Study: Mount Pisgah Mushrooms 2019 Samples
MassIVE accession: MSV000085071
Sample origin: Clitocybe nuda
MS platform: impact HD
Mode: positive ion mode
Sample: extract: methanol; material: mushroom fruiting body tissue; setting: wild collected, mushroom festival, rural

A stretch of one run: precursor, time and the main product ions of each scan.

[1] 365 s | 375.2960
>20% at m/z 375.296 / 251.162 / 250.155 / 249.148 / 235.131 / 195.096 / 157.077.
5-20% at m/z 236.135 / 234.122 / 225.146 / 223.129 / 222.122 / 221.114 / 211.130 / 210.120 / 209.113 / 208.106 / 207.097 / 197.112 / 194.089 / 193.082 / 183.094 / 182.087 / 181.079 / 169.079 / 159.095 / 83.054 / 69.035.

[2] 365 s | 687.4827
>20% at m/z 687.482.
5-20% at m/z 685.466 / 684.456 / 391.238 / 335.209.
<5% at m/z 578.378 / 577.371 / 576.395 / 575.390 / 559.359 / 547.357 / 392.240 / 375.242 / 336.212 / 333.193 / 319.214 / 225.091 / 184.051.

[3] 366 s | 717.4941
>20% at m/z 717.493.
5-20% at m/z 715.478 / 367.237.
<5% at m/z 714.487 / 621.484 / 600.505 / 599.504 / 577.299 / 576.504 / 575.503 / 561.339 / 547.395 / 545.345 / 535.284 / 424.271 / 423.267 / 373.227 / 365.220 / 337.260 / 318.198 / 317.197 / 313.260 / 277.203 / 263.223 / 229.125 / 227.109 / 184.052 / 109.073.

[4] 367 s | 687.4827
>20% at m/z 687.482.
5-20% at m/z 685.466 / 391.237 / 335.209.
<5% at m/z 684.455 / 578.376 / 577.370 / 575.390 / 561.374 / 559.361 / 547.356 / 392.240 / 375.241 / 336.213 / 319.212.

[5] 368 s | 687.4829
>20% at m/z 687.482.
5-20% at m/z 685.466 / 391.238 / 335.209.
<5% at m/z 684.455 / 560.363 / 559.360 / 547.359 / 392.242 / 375.242 / 336.213 / 319.212.

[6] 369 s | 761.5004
>20% at m/z 614.485 / 613.483 / 546.420 / 545.418 / 531.401 / 492.373 / 491.369.
5-20% at m/z 759.506 / 615.488 / 575.502 / 547.425 / 532.405 / 513.391 / 493.377 / 351.243 / 349.131 / 337.263 / 277.203 / 263.222 / 229.128 / 209.135 / 184.053 / 177.106 / 155.082 / 154.986 / 149.109 / 109.072 / 95.055.

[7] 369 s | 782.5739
>20% at m/z 184.052.
5-20% at m/z 782.572 / 686.506 / 685.503 / 185.055.
<5% at m/z 635.464 / 611.331 / 513.353.

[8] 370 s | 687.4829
>20% at m/z 687.483.
5-20% at m/z 685.466 / 391.238 / 335.209.
<5% at m/z 684.453 / 573.376 / 547.358 / 392.241 / 375.243 / 336.212 / 319.213 / 317.197.

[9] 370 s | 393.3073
>20% at m/z 377.311 / 376.300 / 375.294 / 305.214 / 268.163 / 267.159 / 251.162 / 250.154 / 249.148 / 241.142 / 239.126 / 237.147 / 235.130 / 227.125 / 223.130 / 221.114 / 215.124 / 213.109 / 211.128 / 209.113 / 207.097 / 197.112 / 195.096 / 194.089 / 183.096 / 157.078 / 95.055.
5-20% at m/z 242.146.

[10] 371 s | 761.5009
>20% at m/z 613.483 / 545.418 / 492.372 / 491.369.
5-20% at m/z 614.484 / 575.502 / 546.421 / 531.402 / 493.376 / 337.264 / 277.202 / 263.222 / 155.082 / 154.987 / 109.072.
<5% at m/z 547.423 / 532.407 / 351.245 / 291.219 / 259.190 / 229.126 / 209.134 / 184.052 / 173.095 / 161.110 / 149.108 / 123.089 / 95.055.

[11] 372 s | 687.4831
>20% at m/z 687.483.
5-20% at m/z 685.467 / 335.209.
<5% at m/z 684.454 / 587.394 / 573.378 / 547.357 / 393.252 / 392.242 / 391.238 / 375.243 / 373.227 / 336.212 / 319.213 / 317.198.

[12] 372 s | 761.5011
>20% at m/z 613.483 / 545.418 / 492.374 / 491.370.
5-20% at m/z 614.488 / 575.503 / 546.422 / 531.401 / 493.376 / 337.263 / 277.202 / 263.222 / 184.052 / 155.083 / 109.072.
<5% at m/z 759.499 / 615.491 / 351.243 / 309.097 / 278.205 / 229.127 / 179.121 / 173.095 / 161.108 / 154.987 / 151.088 / 149.109 / 95.056.

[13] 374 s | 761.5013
>20% at m/z 613.483 / 492.372 / 491.369.
5-20% at m/z 759.510 / 614.486 / 575.501 / 545.420 / 493.376 / 447.283 / 337.263 / 277.202 / 263.222 / 229.126 / 184.052 / 155.083 / 109.073.
<5% at m/z 615.491 / 546.420 / 531.403 / 452.310 / 448.286 / 351.243 / 335.245 / 335.208 / 309.099 / 173.095 / 154.986 / 149.108.

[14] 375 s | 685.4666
>20% at m/z 685.466.
5-20% at m/z 391.237 / 335.208.
<5% at m/z 683.448 / 682.440 / 589.482 / 575.355 / 573.375 / 547.358 / 546.458 / 545.453 / 545.342 / 393.252 / 392.243 / 389.220 / 374.230 / 373.227 / 351.244 / 336.211 / 333.193 / 319.213 / 318.200 / 317.197 / 277.203 / 261.204 / 243.195 / 229.128 / 109.072.

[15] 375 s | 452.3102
>20% at m/z 452.310 / 407.306 / 406.304.
5-20% at m/z 388.291.
<5% at m/z 449.316 / 408.312 / 389.289 / 304.253 / 141.102 / 132.055 / 130.039 / 122.070 / 120.053.

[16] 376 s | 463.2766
>20% at m/z 463.276 / 355.214.
5-20% at m/z 356.217.
<5% at m/z 460.342 / 373.226 / 357.221 / 131.020.

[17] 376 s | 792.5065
>20% at m/z 607.492 / 590.485 / 589.481 / 507.401 / 467.368 / 313.262 / 277.202 / 184.052.
5-20% at m/z 790.555 / 789.542 / 674.404 / 608.494 / 591.490 / 572.475 / 571.471 / 532.435 / 508.404 / 468.371 / 364.239 / 351.245 / 314.268 / 259.191 / 239.221 / 179.121 / 161.108 / 151.088 / 149.109 / 109.072.

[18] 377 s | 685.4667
>20% at m/z 685.466.
<5% at m/z 683.449 / 589.483 / 585.411 / 571.360 / 545.341 / 392.244 / 391.237 / 389.223 / 375.240 / 374.232 / 373.226 / 337.262 / 336.213 / 335.208 / 334.197 / 333.192 / 318.201 / 317.197 / 277.202 / 249.133.

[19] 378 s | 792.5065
>20% at m/z 589.481 / 507.401 / 467.368 / 184.052.
5-20% at m/z 790.556 / 789.539 / 607.492 / 605.475 / 590.485 / 571.471 / 508.403 / 468.370 / 451.311 / 447.279 / 445.321 / 351.243 / 313.262 / 293.199 / 277.202 / 239.220 / 185.055.
<5% at m/z 606.479 / 591.487 / 449.294 / 411.317 / 179.122 / 151.088 / 109.072.

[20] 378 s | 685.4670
>20% at m/z 685.467.
<5% at m/z 683.452 / 589.480 / 585.375 / 571.358 / 559.359 / 545.344 / 531.400 / 392.241 / 391.238 / 389.223 / 375.240 / 374.232 / 373.227 / 353.221 / 338.268 / 337.263 / 336.211 / 335.209 / 334.197 / 333.193 / 318.200 / 317.197 / 277.203 / 229.126.

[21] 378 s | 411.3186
>20% at m/z 191.086 / 175.089 / 173.074.
5-20% at m/z 411.319 / 394.310 / 393.307 / 215.124 / 213.109 / 192.090 / 174.078 / 145.077.
<5% at m/z 323.225 / 269.175 / 267.159 / 241.142 / 231.120 / 227.126 / 201.108 / 189.106 / 189.070 / 187.091 / 176.094 / 158.049 / 147.056 / 107.056.

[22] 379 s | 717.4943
>20% at m/z 717.493 / 715.479.
5-20% at m/z 577.518 / 365.221.
<5% at m/z 714.464 / 685.464 / 684.455 / 683.455 / 622.494 / 621.481 / 600.509 / 599.503 / 578.524 / 576.507 / 575.500 / 422.252 / 421.250 / 383.234 / 367.234 / 366.226 / 349.227 / 337.262 / 317.197 / 239.220 / 184.052 / 109.073 / 81.038.

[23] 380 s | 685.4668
>20% at m/z 685.466.
5-20% at m/z 683.452 / 337.263 / 317.197.
<5% at m/z 682.462 / 589.481 / 585.375 / 571.357 / 545.342 / 532.405 / 531.401 / 491.369 / 409.249 / 391.238 / 389.221 / 374.229 / 373.226 / 353.220 / 351.242 / 338.265 / 335.209 / 333.193 / 318.201 / 277.202 / 269.159 / 229.127 / 227.111 / 109.073.

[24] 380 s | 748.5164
>20% at m/z 607.491 / 605.476 / 590.486 / 589.482 / 571.472 / 507.401 / 468.372 / 467.368 / 313.262 / 277.202 / 184.053.
5-20% at m/z 746.507 / 745.504 / 712.492 / 653.476 / 630.413 / 608.493 / 606.480 / 508.405 / 351.243 / 320.247 / 314.265 / 293.198 / 239.220 / 161.109 / 109.073 / 99.050 / 95.054.

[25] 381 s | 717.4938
>20% at m/z 717.494 / 715.477.
5-20% at m/z 599.505 / 577.516 / 575.501 / 421.250 / 365.220.
<5% at m/z 714.472 / 683.452 / 621.485 / 600.509 / 578.519 / 576.506 / 422.255 / 367.237 / 366.223 / 351.244 / 337.262 / 313.268 / 184.052.

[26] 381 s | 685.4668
>20% at m/z 685.466.
5-20% at m/z 683.452 / 337.264 / 317.197.
<5% at m/z 682.466 / 589.482 / 571.360 / 545.345 / 531.401 / 492.369 / 491.370 / 391.237 / 389.222 / 375.242 / 373.226 / 353.221 / 351.243 / 338.268 / 335.208 / 333.193 / 318.199 / 277.203 / 269.159 / 229.126 / 227.110 / 149.108 / 109.072 / 95.054.

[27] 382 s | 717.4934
>20% at m/z 717.492 / 715.478.
5-20% at m/z 578.519 / 577.517 / 575.501 / 421.249 / 365.221.
<5% at m/z 714.470 / 621.483 / 600.506 / 599.501 / 576.505 / 366.226 / 337.263 / 184.052.

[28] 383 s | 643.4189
>20% at m/z 643.419.
5-20% at m/z 641.440 / 337.264 / 277.201.
<5% at m/z 640.453 / 627.463 / 367.240 / 351.239 / 349.223 / 335.246 / 321.227 / 319.213 / 307.139 / 275.186 / 261.205 / 259.188 / 234.133 / 184.051 / 179.121 / 163.125 / 151.086 / 149.108 / 147.094 / 135.092 / 132.075 / 121.074 / 109.073 / 95.056.

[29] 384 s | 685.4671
>20% at m/z 685.466 / 683.451.
5-20% at m/z 589.480 / 373.228 / 337.262 / 335.209 / 333.193 / 317.195.
<5% at m/z 682.468 / 669.483 / 590.483 / 491.368 / 409.248 / 391.235 / 389.222 / 351.242 / 351.205 / 338.268 / 334.198 / 319.211 / 313.262 / 279.216 / 277.202 / 275.186 / 259.189 / 229.127 / 184.051 / 109.072.

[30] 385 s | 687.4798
>20% at m/z 687.482 / 685.466 / 684.454.
5-20% at m/z 589.482 / 335.210.
<5% at m/z 685.590 / 684.582 / 683.451 / 669.478 / 599.396 / 590.483 / 587.466 / 557.376 / 549.447 / 409.248 / 407.234 / 395.268 / 391.237 / 389.226 / 351.240 / 351.205 / 337.261 / 333.195 / 319.215 / 317.196 / 313.264 / 277.201 / 184.054.

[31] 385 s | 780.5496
>20% at m/z 184.052.
5-20% at m/z 780.555 / 721.481 / 598.490 / 597.486 / 575.503 / 146.957.
<5% at m/z 760.493 / 722.484 / 717.451 / 640.503 / 639.499 / 619.471 / 613.480 / 599.495 / 576.507 / 505.385 / 185.056 / 163.985 / 132.076 / 86.065.

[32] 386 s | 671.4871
>20% at m/z 671.487.
5-20% at m/z 375.241 / 319.213.
<5% at m/z 669.470 / 668.458 / 575.499 / 376.245 / 335.247 / 320.217 / 317.201 / 301.201 / 184.052.

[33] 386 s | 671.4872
>20% at m/z 671.487.
5-20% at m/z 375.242 / 319.213.
<5% at m/z 669.469 / 668.459 / 575.500 / 376.246 / 335.248 / 320.217 / 301.200.

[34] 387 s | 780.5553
>20% at m/z 184.052.
5-20% at m/z 780.556 / 722.484 / 721.481 / 613.482 / 598.490 / 597.485 / 575.501 / 146.957.
<5% at m/z 637.504 / 614.485 / 599.498 / 185.055 / 132.076 / 86.065.

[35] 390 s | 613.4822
>20% at m/z 613.481.
5-20% at m/z 611.429 / 596.478 / 595.467 / 539.441 / 522.436 / 521.431 / 335.209 / 319.214 / 317.196 / 277.201 / 201.144 / 187.126 / 175.127 / 161.109 / 121.074 / 109.073 / 95.056.
<5% at m/z 279.220 / 185.110 / 173.112 / 171.095 / 147.092 / 145.078 / 133.075 / 131.059 / 119.058 / 81.037.

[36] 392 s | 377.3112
>20% at m/z 377.310 / 375.295 / 250.155 / 249.149 / 159.093 / 157.078.
5-20% at m/z 251.160 / 235.131 / 225.145 / 223.130 / 211.129 / 209.114 / 197.113 / 183.096 / 171.095 / 160.097 / 158.081 / 155.062 / 149.108 / 142.053 / 107.057.
<5% at m/z 253.178 / 252.171 / 237.146 / 195.097 / 121.074 / 93.037 / 83.054.

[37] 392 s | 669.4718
>20% at m/z 669.472.
5-20% at m/z 373.226 / 317.198.
<5% at m/z 667.500 / 667.457 / 666.502 / 375.242 / 374.230 / 337.263 / 335.246 / 319.212 / 318.201.

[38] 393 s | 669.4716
>20% at m/z 669.471.
5-20% at m/z 666.500 / 317.197.
<5% at m/z 667.503 / 667.457 / 375.241 / 374.230 / 373.226 / 337.262 / 335.247 / 319.211 / 318.201.

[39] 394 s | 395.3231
>20% at m/z 376.299 / 375.296 / 251.162 / 250.154 / 249.147 / 211.129 / 157.077.
5-20% at m/z 395.324 / 377.309 / 253.178 / 237.147 / 235.130 / 225.147 / 223.130 / 213.145 / 209.112 / 199.127 / 197.113 / 195.096 / 185.112 / 183.094 / 171.094 / 169.078 / 159.093 / 145.077 / 143.060 / 109.073 / 69.035.

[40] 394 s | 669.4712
>20% at m/z 669.471.
5-20% at m/z 666.501 / 373.225 / 317.197.
<5% at m/z 667.495 / 667.453 / 613.477 / 375.240 / 374.231 / 351.241 / 337.263 / 335.248 / 335.209 / 319.209 / 318.201 / 278.205 / 277.203.

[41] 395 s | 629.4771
>20% at m/z 611.466 / 355.060 / 351.243 / 335.247 / 278.205 / 277.202 / 151.087.
5-20% at m/z 613.477 / 612.471 / 371.094 / 359.018 / 356.060 / 337.263 / 299.049 / 284.996 / 261.206 / 243.193 / 223.046 / 163.125 / 161.109 / 149.109 / 147.092 / 135.090 / 133.075 / 121.074 / 109.073 / 107.056 / 93.039.

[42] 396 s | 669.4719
>20% at m/z 669.471.
5-20% at m/z 667.456 / 373.226 / 317.197.
<5% at m/z 666.498 / 666.443 / 613.480 / 375.241 / 374.229 / 337.263 / 335.248 / 319.212 / 318.201 / 277.202.

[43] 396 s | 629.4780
>20% at m/z 611.463 / 351.242 / 335.247 / 277.202 / 151.088.
5-20% at m/z 613.484 / 612.471 / 355.062 / 352.247 / 337.262 / 278.204 / 261.205 / 259.191 / 249.207 / 243.194 / 241.180 / 231.193 / 163.126 / 161.109 / 149.108 / 147.093 / 135.092 / 133.075 / 121.074 / 109.073 / 107.056 / 95.055 / 93.039.

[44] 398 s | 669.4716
>20% at m/z 669.471 / 667.456.
5-20% at m/z 373.227 / 317.197.
<5% at m/z 613.483 / 375.245 / 374.230 / 351.245 / 341.202 / 337.263 / 335.248 / 319.211 / 318.201 / 277.202.

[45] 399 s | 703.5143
>20% at m/z 703.515.
5-20% at m/z 423.264 / 367.237.
<5% at m/z 701.499 / 700.486 / 533.410 / 532.404 / 531.363 / 424.270 / 368.240 / 338.267 / 337.264 / 277.202.

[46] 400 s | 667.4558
>20% at m/z 667.456.
5-20% at m/z 373.227 / 317.198.
<5% at m/z 665.495 / 665.453 / 664.942 / 664.487 / 664.440 / 629.471 / 613.481 / 611.465 / 526.388 / 375.239 / 374.230 / 351.243 / 337.263 / 335.247 / 333.191 / 319.212 / 318.202 / 278.203 / 277.201 / 275.186 / 261.208 / 259.189 / 161.110 / 135.092 / 121.074.

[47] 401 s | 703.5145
>20% at m/z 703.514.
5-20% at m/z 367.237.
<5% at m/z 701.497 / 700.486 / 533.408 / 532.403 / 531.363 / 424.270 / 423.266 / 368.240 / 337.265.

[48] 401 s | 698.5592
>20% at m/z 532.405 / 531.402 / 491.368 / 337.263 / 229.126 / 227.110.
5-20% at m/z 613.482 / 599.502 / 533.407 / 492.371 / 423.265 / 367.235 / 351.243 / 338.267 / 277.202 / 276.256 / 263.221 / 149.108 / 109.072 / 95.054.
<5% at m/z 614.491 / 600.505 / 541.387 / 515.406 / 435.339 / 133.075 / 123.090 / 81.037.

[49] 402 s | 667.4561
>20% at m/z 667.456.
5-20% at m/z 665.494 / 664.484 / 373.224 / 317.196.
<5% at m/z 614.483 / 613.480 / 611.460 / 571.473 / 375.241 / 374.230 / 353.253 / 351.243 / 337.264 / 335.247 / 335.211 / 333.195 / 319.214 / 293.200 / 279.220 / 277.203 / 275.186 / 261.205 / 259.191 / 163.089 / 147.093 / 109.072 / 95.054.

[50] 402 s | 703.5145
>20% at m/z 703.514.
5-20% at m/z 367.236.
<5% at m/z 701.496 / 700.489 / 547.360 / 533.408 / 531.362 / 467.368 / 424.267 / 423.266 / 368.238 / 351.241 / 338.268 / 337.263 / 276.255.

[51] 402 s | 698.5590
>20% at m/z 599.502 / 532.404 / 531.400 / 492.373 / 491.369 / 367.237 / 338.268 / 337.263 / 276.253 / 229.126 / 227.110.
5-20% at m/z 613.484 / 600.506 / 585.413 / 547.358 / 507.360 / 435.341 / 423.265 / 351.243 / 277.200 / 263.222 / 249.134 / 245.210 / 230.129 / 155.083 / 135.090 / 109.072 / 95.055.
